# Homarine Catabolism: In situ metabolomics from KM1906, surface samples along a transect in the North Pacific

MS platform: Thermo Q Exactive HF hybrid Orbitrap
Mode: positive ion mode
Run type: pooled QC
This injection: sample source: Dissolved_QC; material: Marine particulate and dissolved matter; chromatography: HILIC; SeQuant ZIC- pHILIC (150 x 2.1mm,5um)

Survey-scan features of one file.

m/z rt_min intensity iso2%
141.162 5.45 4.5e4 -
140.144 5.45 3.1e4 -
97.992 5.45 2.2e4 -
212.074 5.47 7.6e4 -
140.987 5.47 3.8e4 -
216.095 5.47 3.6e4 -
226.054 5.47 3.6e4 -
244.264 5.47 2.9e4 -
160.097 5.47 2.3e4 -
70.041 5.47 2.1e4 -
313.144 5.48 8.8e4 -
96.056 5.48 5.3e4 -
180.096 5.48 4.8e4 -
134.090 5.48 4.3e4 -
312.230 5.48 3.6e4 -
107.061 5.48 3.3e4 -
198.128 5.48 3.0e4 -
137.057 5.48 2.7e4 -
126.066 5.48 1.9e4 -
220.134 5.50 7.9e4 -
80.050 5.50 6.7e4 -
123.056 5.50 3.1e4 -
340.349 5.50 2.4e4 -
150.027 5.50 2.3e4 -
399.110 5.51 3.5e4 -
68.050 5.51 2.8e4 -
355.935 5.51 2.2e4 -
119.061 5.53 7.0e4 -
182.109 5.53 5.0e4 -
186.197 5.53 3.4e4 -
357.099 5.53 3.2e4 -
228.232 5.53 3.2e4 -
289.249 5.53 2.8e4 -
113.071 5.53 2.7e4 -
82.066 5.53 2.5e4 -
240.233 5.53 2.0e4 -
77.039 5.54 2.9e4 -
141.509 5.56 4.7e4 -
388.212 5.56 3.2e4 -
116.053 5.56 2.6e4 -
230.248 5.57 5.6e4 -
199.181 5.57 5.3e4 -
420.333 5.57 4.6e4 -
288.290 5.57 4.2e4 -
262.144 5.57 3.6e4 -
226.160 5.59 5.2e4 -
342.108 5.59 4.9e4 -
128.071 5.59 4.3e4 -
105.045 5.59 4.0e4 -
332.186 5.59 3.3e4 -
536.166 5.59 3.0e4 -
93.045 5.60 3.6e4 -
391.962 5.60 2.8e4 -
343.154 5.60 2.8e4 -
141.198 5.60 2.4e4 -
166.098 5.62 8.8e4 -
162.055 5.62 7.0e4 -
144.081 5.62 4.5e4 -
198.128 5.62 3.5e4 -
84.058 5.62 3.2e4 -
358.234 5.62 2.8e4 -
91.051 5.62 2.7e4 -
191.164 5.63 2.6e4 -
246.243 5.63 2.6e4 -
492.325 5.65 6.3e4 -
384.359 5.65 4.3e4 -
78.035 5.65 3.9e4 -
478.865 5.65 3.2e4 -
119.061 5.66 7.2e4 -
141.508 5.66 5.1e4 -
96.077 5.66 4.3e4 -
110.072 5.66 3.5e4 -
79.042 5.66 3.3e4 -
106.053 5.68 4.2e4 -
134.091 5.69 7.7e4 -
140.641 5.69 5.9e4 -
95.086 5.69 3.9e4 -
200.134 5.71 7.1e4 -
227.544 5.71 4.6e4 -
151.092 5.71 3.9e4 -
133.084 5.71 3.3e4 -
160.133 5.71 3.1e4 -
117.103 5.71 2.1e4 -
148.112 5.72 3.5e4 -
339.089 5.72 3.2e4 -
234.186 5.74 3.9e4 -
290.269 5.75 5.7e4 -
493.328 5.75 2.7e4 -
140.059 5.77 2.4e4 -
140.107 5.79 3.2e4 -
84.058 5.79 2.9e4 -
133.106 5.80 2.5e4 -
225.135 5.80 2.5e4 -
131.082 5.80 2.1e4 -
66.035 5.82 3.3e4 -
314.147 5.82 2.6e4 -
115.076 5.82 2.3e4 -
432.239 5.82 2.2e4 -
145.986 5.82 2.0e4 -
121.072 5.83 3.3e4 -
67.042 5.83 3.1e4 -
108.045 5.83 2.6e4 -
208.170 5.83 2.5e4 -
273.254 5.85 2.6e4 -
469.939 5.85 2.0e4 -
350.327 5.85 1.8e4 -
243.055 5.86 2.9e4 -
140.144 5.86 2.3e4 -
105.034 5.86 1.6e4 -
243.207 5.88 2.4e4 -
428.276 5.88 2.2e4 -
288.113 5.88 2.0e4 -
157.170 5.88 1.7e4 -
143.107 5.88 1.5e4 -
82.053 5.89 4.8e4 -
101.108 5.89 3.6e4 -
113.080 5.91 1.9e4 -
125.082 5.91 1.8e4 -
284.295 5.91 1.8e4 -
62.038 5.91 1.7e4 -
106.066 5.91 1.5e4 -
102.067 5.92 5.9e4 -
148.112 5.92 2.8e4 -
126.055 5.92 2.5e4 -
297.041 5.92 2.2e4 -
337.330 5.92 1.9e4 -
160.133 5.92 1.6e4 -
357.099 5.94 3.0e4 -
151.097 5.94 3.0e4 -
398.375 5.94 2.9e4 -
213.160 5.94 1.9e4 -
65.027 5.94 1.7e4 -
356.280 5.94 1.7e4 -
141.984 5.94 1.7e4 -
113.060 5.94 1.5e4 -
338.057 5.94 1.5e4 -
456.883 5.94 1.5e4 -
129.103 5.95 2.7e4 -
425.267 5.95 2.3e4 -
60.082 5.95 2.1e4 -
200.128 5.95 2.0e4 -
382.131 5.95 1.6e4 -
227.540 5.97 1.7e4 -
191.128 5.98 2.4e4 -
120.081 5.98 2.3e4 -
114.105 5.98 1.9e4 -
318.301 5.98 1.7e4 -
131.163 6.00 2.1e4 -
211.200 6.00 1.7e4 -
241.155 6.02 8.3e4 -
195.027 6.02 6.2e4 -
194.998 6.02 1.8e4 -
122.072 6.02 1.6e4 -
168.123 6.02 1.5e4 -
415.212 6.03 1.9e4 -
246.243 6.03 1.9e4 -
159.031 6.03 1.9e4 -
95.019 6.03 1.8e4 -
132.122 6.03 1.8e4 -
180.102 6.03 1.7e4 -
213.114 6.03 1.6e4 -
533.281 6.03 1.6e4 -
145.097 6.03 1.6e4 -
552.872 6.05 2.1e4 -
493.328 6.05 2.0e4 -
186.149 6.05 1.8e4 -
218.212 6.05 1.8e4 -
184.038 6.05 1.5e4 -
110.061 6.06 1.9e4 -
63.064 6.06 1.9e4 -
227.201 6.06 1.8e4 -
358.234 6.08 1.9e4 -
198.113 6.08 1.8e4 -
149.014 6.08 1.5e4 -
133.064 6.09 1.8e4 -
438.380 6.09 1.8e4 -
219.048 6.09 1.5e4 -
482.406 6.09 1.5e4 -
275.278 6.09 1.5e4 -
339.088 6.11 2.1e4 -
475.298 6.11 1.8e4 -
394.353 6.11 1.8e4 -
268.155 6.11 1.5e4 -
126.055 6.12 5.3e4 -
324.217 6.12 2.5e4 -
143.107 6.12 1.5e4 -
175.140 6.14 2.1e4 -
278.203 6.14 1.5e4 -
343.296 6.19 5.9e4 -
182.118 6.19 1.7e4 -
262.238 6.19 1.6e4 -
213.065 6.20 1.5e4 -
115.076 6.20 1.5e4 -
236.952 6.22 2.1e4 -
173.130 6.22 2.0e4 -
213.114 6.22 1.6e4 -
338.057 6.22 1.5e4 -
145.097 6.22 1.5e4 -
166.087 6.25 3.7e4 -
399.395 6.25 3.5e4 -
332.186 6.25 2.9e4 -
306.182 6.25 1.7e4 -
183.169 6.25 1.7e4 -
211.200 6.25 1.5e4 -
244.264 6.26 3.0e4 -
230.175 6.26 1.9e4 -
709.516 6.26 1.7e4 -
208.155 6.26 1.5e4 -
123.117 6.30 2.4e4 -
164.046 6.30 2.0e4 -
164.035 6.30 1.6e4 -
127.125 6.31 2.5e4 -
264.160 6.31 2.2e4 -
108.045 6.31 1.5e4 -
147.081 6.33 2.3e4 -
128.131 6.36 8.9e4 -
128.071 6.36 1.6e4 -
240.233 6.36 1.6e4 -
360.181 6.38 2.7e4 -
132.066 6.38 2.3e4 -
352.048 6.38 1.8e4 -
127.050 6.39 6.5e4 -
315.301 6.39 4.4e4 -
126.055 6.41 5.0e4 -
180.952 6.41 2.0e4 -
181.986 6.41 1.6e4 -
399.395 6.45 1.6e4 -
288.254 6.45 1.5e4 -
289.249 6.47 2.7e4 -
153.066 6.47 1.6e4 -
141.034 6.49 1.6e4 -
145.097 6.50 1.7e4 -
319.055 6.52 1.8e4 -
227.542 6.52 1.8e4 -
185.118 6.52 1.7e4 -
284.295 6.52 1.5e4 -
140.959 6.53 5.9e4 -
287.952 6.53 1.6e4 -
344.299 6.53 1.5e4 -
211.108 6.55 5.0e4 -
199.054 6.55 1.9e4 -
366.373 6.55 1.9e4 -
334.311 6.55 1.6e4 -
445.166 6.55 1.6e4 -
115.087 6.55 1.5e4 -
157.170 6.55 1.5e4 -
141.091 6.56 1.5e4 -
316.285 6.58 2.3e4 -
214.984 6.58 2.0e4 -
218.212 6.58 2.0e4 -
343.155 6.58 1.9e4 -
209.013 6.59 2.0e4 -
182.103 6.59 1.7e4 -
146.081 6.59 1.5e4 -
216.160 6.59 1.5e4 -
225.033 6.61 4.1e4 -
84.058 6.61 3.7e4 -
188.032 6.61 2.5e4 -
166.975 6.61 1.7e4 -
111.081 6.61 1.6e4 -
460.270 6.61 1.5e4 -
322.911 6.63 2.0e4 -
158.097 6.63 1.6e4 -
482.406 6.63 1.5e4 -
148.040 6.64 3.0e4 -
183.169 6.66 1.5e4 -
261.121 6.67 7.3e4 -
213.160 6.67 1.6e4 -
75.094 6.69 2.6e4 -
120.056 6.69 2.0e4 -
188.092 6.69 1.9e4 -
297.042 6.69 1.6e4 -
142.086 6.70 1.9e4 -
356.280 6.70 1.9e4 -
126.075 6.70 1.9e4 -
133.097 6.72 2.6e4 -
188.966 6.72 2.1e4 -
456.884 6.72 1.8e4 -
230.065 6.72 1.6e4 -
190.964 6.77 2.0e4 -
228.123 6.77 1.8e4 -
202.217 6.77 1.8e4 -
168.123 6.77 1.7e4 -
334.311 6.77 1.6e4 -
216.160 6.77 1.6e4 -
402.885 6.77 1.6e4 -
339.088 6.77 1.5e4 -
230.176 6.77 1.5e4 -
226.211 6.80 2.6e4 -
140.082 6.80 1.6e4 -
80.949 6.81 2.0e4 -
141.066 6.83 3.6e4 -
82.066 6.83 1.9e4 -
176.093 6.83 1.6e4 -
194.998 6.83 1.6e4 -
136.112 6.83 1.5e4 -
226.108 6.85 1.6e4 -
153.066 6.85 1.6e4 -
133.064 6.85 1.5e4 -
157.170 6.86 1.7e4 -
85.052 6.86 1.6e4 -
213.094 6.88 1.6e4 -
140.034 6.89 6.9e4 -
217.061 6.89 2.5e4 -
105.034 6.89 1.8e4 -
145.170 6.89 1.5e4 -
318.301 6.89 1.5e4 -
216.095 6.91 2.3e4 -
97.065 6.91 2.1e4 -
170.118 6.91 2.0e4 -
160.097 6.91 1.8e4 -
156.102 6.91 1.7e4 -
310.083 6.91 1.6e4 -
109.077 6.92 2.2e4 -
171.186 6.92 1.6e4 -
105.070 6.92 1.5e4 -
154.050 6.94 5.1e4 -
180.066 6.94 1.9e4 -
219.048 6.94 1.8e4 -
268.155 6.94 1.6e4 -
445.166 6.94 1.5e4 -
432.239 6.94 1.5e4 -
162.113 6.96 3.3e4 -
231.134 6.96 2.2e4 -
284.295 6.96 1.5e4 -
419.946 6.96 1.5e4 -
468.973 6.97 3.7e4 -
288.011 6.97 2.4e4 -
446.991 6.97 2.3e4 -
227.542 6.97 2.2e4 -
118.052 6.99 8.3e4 -
167.107 6.99 2.1e4 -
251.985 6.99 1.6e4 -
189.149 6.99 1.5e4 -
161.012 7.00 2.1e4 -
178.123 7.00 2.0e4 -
523.921 7.00 1.8e4 -
230.175 7.00 1.5e4 -
114.055 7.02 3.0e4 -
351.946 7.02 2.2e4 -
236.113 7.03 3.4e4 -
155.107 7.03 2.0e4 -
191.128 7.03 1.9e4 -
162.106 7.03 1.5e4 -
108.081 7.05 3.1e4 -
99.025 7.05 2.6e4 -
159.031 7.05 2.2e4 -
601.898 7.05 1.8e4 -
126.092 7.05 1.8e4 -
269.057 7.06 6.4e4 -
340.349 7.06 2.9e4 -
132.066 7.06 1.8e4 -
164.971 7.06 1.6e4 -
278.212 7.06 1.5e4 -
457.069 7.08 4.8e4 -
157.170 7.08 1.8e4 -
141.984 7.08 1.7e4 -
155.154 7.08 1.6e4 -
141.091 7.08 1.6e4 -
233.090 7.09 8.9e4 -
99.092 7.09 2.4e4 -
288.113 7.09 2.1e4 -
208.118 7.09 1.7e4 -
285.973 7.11 6.4e4 -
183.161 7.11 2.8e4 -
425.267 7.11 2.0e4 -
492.049 7.11 1.8e4 -
438.380 7.11 1.5e4 -
256.059 7.13 2.8e4 -
198.185 7.13 2.1e4 -
330.959 7.13 2.0e4 -
99.038 7.13 2.0e4 -
230.917 7.13 1.9e4 -
204.066 7.13 1.6e4 -
218.212 7.14 2.0e4 -
216.123 7.14 1.9e4 -
84.081 7.14 1.8e4 -
157.097 7.16 7.1e4 -
240.919 7.16 2.9e4 -
208.170 7.16 2.7e4 -
382.131 7.16 2.5e4 -
214.984 7.16 2.2e4 -
191.045 7.16 1.9e4 -
168.066 7.16 1.9e4 -
152.128 7.17 1.7e4 -
128.071 7.17 1.6e4 -
392.288 7.19 3.8e4 -
234.918 7.19 3.3e4 -
227.201 7.19 1.7e4 -
152.071 7.20 5.0e4 -
178.987 7.20 4.3e4 -
112.087 7.20 3.0e4 -
171.085 7.20 2.3e4 -
129.103 7.20 2.2e4 -
275.104 7.20 1.9e4 -
343.154 7.20 1.7e4 -
115.948 7.22 4.4e4 -
188.948 7.22 2.4e4 -
180.882 7.22 2.2e4 -
136.112 7.22 1.8e4 -
